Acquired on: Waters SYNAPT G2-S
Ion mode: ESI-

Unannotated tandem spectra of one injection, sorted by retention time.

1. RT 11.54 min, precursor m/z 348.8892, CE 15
peaks = [(72.1005,17),(96.9617,22),(112.9806,15),(112.9855,100),(200.0916,16),(205.0194,21),(220.9766,17),(233.9072,32),(239.2592,68),(244.8368,26)]

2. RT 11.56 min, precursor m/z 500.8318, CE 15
peaks = [(104.9253,10),(112.9847,100),(138.9101,5),(191.0322,7),(196.9142,13),(196.9436,6),(216.9633,6),(239.0879,7),(248.9567,18),(264.9232,6),(290.8586,5),(331.8943,4),(390.9678,9),(457.2072,5)]

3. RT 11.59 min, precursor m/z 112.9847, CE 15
peaks = [(63.2572,100),(94.3120,36)]

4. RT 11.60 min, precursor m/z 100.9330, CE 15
peaks = [(99.9257,100),(100.9257,38)]

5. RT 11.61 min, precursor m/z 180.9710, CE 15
peaks = [(69.5450,73),(80.2657,100),(129.0461,50)]

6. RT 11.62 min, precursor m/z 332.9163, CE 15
peaks = [(96.9596,71),(112.9842,100),(196.0509,54),(255.1211,89),(272.0814,57),(288.0891,60),(292.9966,54)]

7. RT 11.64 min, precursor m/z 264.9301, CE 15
peaks = [(84.9384,34),(104.1085,33),(105.1417,32),(106.0224,58),(114.9408,100),(137.0228,46),(166.0379,45),(167.1461,33),(170.0458,67),(182.9605,32),(199.0555,33),(214.8835,57),(244.0968,68),(255.2727,42)]

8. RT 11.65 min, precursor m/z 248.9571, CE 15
peaks = [(52.9976,62),(100.9345,31),(112.9854,100),(145.9571,32),(146.9239,85),(182.0472,21)]

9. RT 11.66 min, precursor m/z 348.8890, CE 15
peaks = [(100.9322,44),(112.9875,53),(123.9491,97),(132.9064,58),(165.0150,100),(185.0049,44),(255.0444,56),(265.1064,94),(331.9339,50)]

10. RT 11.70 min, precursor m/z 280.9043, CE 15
peaks = [(136.0117,69),(196.0852,79),(198.0484,100),(235.0182,96)]

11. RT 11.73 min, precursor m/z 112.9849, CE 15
peaks = [(81.0562,100),(102.1229,42)]

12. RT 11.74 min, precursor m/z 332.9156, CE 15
peaks = [(112.9852,100),(167.0323,47)]

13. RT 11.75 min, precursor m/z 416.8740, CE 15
peaks = [(90.9444,31),(109.0328,45),(112.9829,100),(119.9888,29),(136.9068,28),(146.9380,26),(151.1031,26),(234.0827,74),(248.9541,28),(251.0439,24),(251.0838,22),(264.0954,31),(279.0882,31),(315.2486,54)]

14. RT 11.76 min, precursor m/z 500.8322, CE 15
peaks = [(98.0605,17),(100.9330,16),(112.9850,100),(112.9892,32),(128.9583,20),(136.8893,8),(180.9701,49),(181.9764,9),(198.9106,21),(248.9567,15),(252.9534,10),(326.9620,15),(361.0186,11),(365.1673,20)]

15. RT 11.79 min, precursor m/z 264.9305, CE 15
peaks = [(99.9260,25),(108.0224,28),(111.0082,45),(134.1348,100),(138.0198,83),(164.0330,83),(181.0090,45),(181.0441,70),(199.9958,23)]

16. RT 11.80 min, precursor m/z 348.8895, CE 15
peaks = [(96.9574,30),(100.9340,48),(112.9855,100),(163.1122,50),(167.8665,25),(194.0729,66),(196.8666,27),(208.0060,32),(208.9596,41),(233.0654,55),(270.9209,71)]

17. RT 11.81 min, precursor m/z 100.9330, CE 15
peaks = [(100.9265,100)]

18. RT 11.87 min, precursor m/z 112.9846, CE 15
peaks = [(99.9248,100)]

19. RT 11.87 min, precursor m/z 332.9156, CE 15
peaks = [(112.9827,60),(206.1645,100),(229.0092,50),(261.1035,57)]

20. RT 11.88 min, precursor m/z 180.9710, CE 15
peaks = [(109.9679,100),(119.0487,83),(133.0041,74),(140.9387,45),(154.0503,45)]

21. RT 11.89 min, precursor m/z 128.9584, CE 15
peaks = [(63.1140,100),(105.3873,26)]

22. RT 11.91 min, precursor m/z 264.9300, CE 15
peaks = [(72.0384,45),(93.9216,69),(96.9596,31),(99.9824,100),(111.8607,49),(125.9303,31),(134.1542,44),(183.1404,31),(197.9519,41),(224.1737,36),(227.7910,36),(230.2469,39),(248.8771,39),(261.7516,83)]

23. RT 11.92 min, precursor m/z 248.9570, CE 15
peaks = [(101.2477,74),(152.0010,100),(183.9959,84)]

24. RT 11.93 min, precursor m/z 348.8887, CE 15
peaks = [(83.9299,16),(112.9843,100),(114.9894,20),(145.9226,25),(197.0033,23),(234.8438,22),(253.0349,17),(305.0968,27),(322.1171,13),(323.1403,15)]

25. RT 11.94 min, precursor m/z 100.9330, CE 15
peaks = [(53.8536,92),(100.9322,100)]

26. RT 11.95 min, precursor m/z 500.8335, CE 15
peaks = [(110.8986,5),(112.9848,100),(114.9929,4),(164.0711,5),(181.2116,10),(186.0370,12),(194.0747,4),(264.8835,6),(264.9309,4),(273.9694,10),(351.2145,9),(415.3118,4),(455.7335,5),(499.2949,8)]

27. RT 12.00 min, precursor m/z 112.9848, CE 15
peaks = [(52.2667,33),(65.5473,100),(71.7957,56),(99.9267,52)]

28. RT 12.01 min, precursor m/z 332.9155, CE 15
peaks = [(99.9267,61),(112.9851,58),(159.9594,56),(185.0702,37),(216.0195,46),(231.0643,100),(265.1441,51),(267.9529,54)]

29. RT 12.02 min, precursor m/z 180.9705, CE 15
peaks = [(83.5383,100),(101.0224,50),(112.9996,42)]

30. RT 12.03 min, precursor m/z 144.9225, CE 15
peaks = [(86.4918,100)]

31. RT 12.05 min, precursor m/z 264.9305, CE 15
peaks = [(50.0452,64),(96.9608,36),(128.1337,38),(149.9456,36),(153.0395,38),(154.0019,43),(160.0141,37),(165.9783,33),(169.0631,49),(169.8077,73),(176.9727,34),(188.1206,100),(197.0005,36),(215.2279,34)]

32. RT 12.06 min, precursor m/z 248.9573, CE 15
peaks = [(165.0137,100),(194.0821,55),(205.1568,77),(224.0439,61),(235.9575,48),(246.2767,52)]

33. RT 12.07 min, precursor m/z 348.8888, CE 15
peaks = [(96.9593,62),(112.9853,100),(152.0384,59),(222.0710,57),(315.1368,59),(329.3120,51)]

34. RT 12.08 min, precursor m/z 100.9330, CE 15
peaks = [(99.9281,100),(100.9362,44)]

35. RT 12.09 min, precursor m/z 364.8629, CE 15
peaks = [(61.9876,41),(112.9831,59),(112.9870,60),(114.9986,91),(187.0713,48),(200.0128,59),(205.1591,61),(231.9286,39),(296.9577,100)]

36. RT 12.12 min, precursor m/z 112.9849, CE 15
peaks = [(92.2440,75),(101.2251,100)]

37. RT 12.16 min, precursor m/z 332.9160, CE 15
peaks = [(110.8964,62),(112.9865,56),(176.0471,100),(223.9919,44),(249.9853,94),(272.0767,53),(280.8130,56),(308.1768,47),(318.0152,91)]

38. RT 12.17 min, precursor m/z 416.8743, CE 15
peaks = [(65.9984,20),(101.9310,32),(112.9848,100),(114.9914,21),(128.9565,43),(162.0226,55),(289.0766,20),(312.1365,22),(330.0130,23),(343.0582,43),(352.2246,40),(374.2394,21)]

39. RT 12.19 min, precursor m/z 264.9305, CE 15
peaks = [(83.1148,46),(100.0119,69),(111.8488,69),(131.9126,59),(142.1446,54),(149.8998,85),(177.0870,52),(183.1413,63),(207.0175,80),(209.0746,69),(214.0939,52),(218.9619,44),(240.1469,48),(252.9306,100)]

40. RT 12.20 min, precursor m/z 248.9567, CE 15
peaks = [(63.3964,82),(74.6837,46),(105.7650,100),(234.1152,95)]

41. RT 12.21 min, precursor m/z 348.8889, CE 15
peaks = [(70.9608,84),(100.9323,100),(112.9851,56),(208.0878,67),(213.0524,90),(236.0394,46),(272.1669,62),(279.1604,38),(284.2651,67),(295.0580,69),(332.0193,41)]

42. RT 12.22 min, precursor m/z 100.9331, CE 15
peaks = [(83.9285,100)]

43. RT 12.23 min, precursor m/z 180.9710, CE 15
peaks = [(119.0503,100)]

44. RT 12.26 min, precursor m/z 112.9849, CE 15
peaks = [(64.1458,100)]

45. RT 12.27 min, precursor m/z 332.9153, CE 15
peaks = [(96.9594,19),(112.9855,100),(118.0103,83),(132.9995,35),(136.8927,61),(251.0172,16),(257.2390,17),(286.2389,20),(290.0880,20)]

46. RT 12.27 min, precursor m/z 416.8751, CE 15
peaks = [(112.9843,100),(114.9909,38),(132.1500,45),(136.8901,58),(136.9054,45),(137.8897,60),(157.0126,45),(221.1094,35),(232.1117,50),(270.0540,67),(311.1609,65),(313.1154,40),(329.0007,52)]

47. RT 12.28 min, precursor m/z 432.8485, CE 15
peaks = [(100.9331,12),(112.9850,100),(165.0558,20),(165.9796,24),(195.0613,25),(269.1194,10),(284.9436,13),(289.0266,10)]

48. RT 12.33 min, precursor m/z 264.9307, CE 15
peaks = [(54.9518,43),(65.9799,78),(67.8971,49),(96.9596,67),(114.0051,96),(128.1367,88),(140.0256,40),(166.0148,51),(176.9159,61),(177.0509,55),(199.8486,45),(201.0822,52),(225.0306,66),(239.2125,100)]

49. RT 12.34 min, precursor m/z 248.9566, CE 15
peaks = [(175.9259,39),(192.9475,28),(206.9859,66),(216.9985,60),(224.0532,100)]

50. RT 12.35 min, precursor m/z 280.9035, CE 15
peaks = [(88.0742,70),(112.9825,73),(142.9789,45),(143.8952,45),(215.9087,100)]

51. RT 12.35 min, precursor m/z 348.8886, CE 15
peaks = [(96.9562,21),(111.9092,33),(112.9829,100),(128.0321,44),(204.0644,38),(224.0927,54),(245.9584,25),(272.1250,27),(273.8883,18),(293.1707,18),(303.9753,16)]

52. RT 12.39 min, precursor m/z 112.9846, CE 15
peaks = [(62.4581,100),(94.2150,94)]

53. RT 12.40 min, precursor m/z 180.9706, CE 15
peaks = [(56.9648,100),(62.8361,55),(70.2596,46),(119.0491,46)]

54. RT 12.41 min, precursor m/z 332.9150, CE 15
peaks = [(112.9865,100),(175.9560,83),(183.0418,40)]

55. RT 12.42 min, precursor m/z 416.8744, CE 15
peaks = [(106.9267,32),(112.9850,100),(238.2460,23),(356.2620,45)]

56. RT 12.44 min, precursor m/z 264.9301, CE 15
peaks = [(92.0987,69),(136.0200,56),(157.0466,46),(172.8813,54),(193.0312,58),(193.8461,58),(212.7651,83),(223.2641,56),(223.9184,78),(230.2169,100),(245.1286,66),(255.7419,63),(256.0140,54),(257.8989,75)]

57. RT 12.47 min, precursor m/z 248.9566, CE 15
peaks = [(54.0631,35),(184.0229,43),(188.8268,75),(205.1529,45),(205.9302,33),(239.7536,100)]

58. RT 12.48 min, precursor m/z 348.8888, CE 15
peaks = [(80.9926,85),(81.0048,30),(96.9595,44),(212.0032,100),(269.1244,43)]

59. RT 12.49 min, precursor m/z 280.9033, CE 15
peaks = [(112.9855,65),(150.0313,96),(179.0529,74),(223.1703,100)]

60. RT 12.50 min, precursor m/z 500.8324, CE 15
peaks = [(60.9647,9),(108.9895,5),(112.9847,100),(113.0229,4),(113.9887,6),(123.0453,7),(180.9726,10),(187.9385,5),(241.2150,4),(248.9600,9),(259.9160,5),(264.9295,9),(379.9989,5),(432.0630,4)]
